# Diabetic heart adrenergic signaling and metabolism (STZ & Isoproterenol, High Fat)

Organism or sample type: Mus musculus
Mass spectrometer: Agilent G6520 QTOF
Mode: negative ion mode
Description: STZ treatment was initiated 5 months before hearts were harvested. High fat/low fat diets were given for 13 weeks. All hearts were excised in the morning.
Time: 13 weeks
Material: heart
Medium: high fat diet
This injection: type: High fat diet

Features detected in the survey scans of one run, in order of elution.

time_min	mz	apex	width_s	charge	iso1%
10.39	794.518	2.6e3	28	-	-
10.39	444.653	1.8e3	15	-	-
10.39	442.657	1.6e3	17	-	-
10.39	562.563	1.4e3	15	-	-
10.39	820.531	1.3e3	8	-	-
10.39	446.651	1.3e3	16	-	-
10.39	274.040	1.2e3	10	-	-
10.39	122.063	1.1e3	19	-	-
10.39	330.904	1.1e3	11	-	-
10.39	985.443	1.0e3	19	-	-
10.39	257.911	9.5e2	12	-	-
10.39	440.659	8.4e2	19	-	-
10.40	217.106	3.1e3	9	-	-
10.40	127.034	2.5e3	9	-	-
10.40	208.921	2.1e3	11	-	-
10.40	272.780	2.0e3	17	-	-
10.40	208.832	1.5e3	18	-	-
10.40	160.051	1.2e3	6	-	-
10.40	384.699	1.1e3	12	-	-
10.40	765.522	1.1e3	9	1	59
10.40	292.115	1.1e3	15	-	-
10.40	215.023	1.0e3	5	-	-
10.40	987.444	9.3e2	21	-	-
10.40	768.504	9.1e2	12	1	64
10.40	330.738	8.6e2	15	-	-
10.42	844.528	2.6e3	36	-	-
10.42	469.080	2.6e3	25	-	-
10.42	304.080	2.1e3	8	-	-
10.42	195.031	1.7e3	15	-	-
10.42	254.020	1.7e3	8	-	-
10.42	929.488	1.6e3	27	-	-
10.42	162.828	1.3e3	12	-	-
10.42	822.437	1.3e3	35	1	51
10.42	396.086	1.1e3	11	-	-
10.42	205.000	9.9e2	6	-	-
10.44	269.964	1.7e3	8	-	-
10.44	254.023	1.6e3	9	-	-
10.44	202.040	1.2e3	5	-	-
10.44	197.796	9.7e2	40	-	-
10.44	152.926	8.4e2	7	-	-
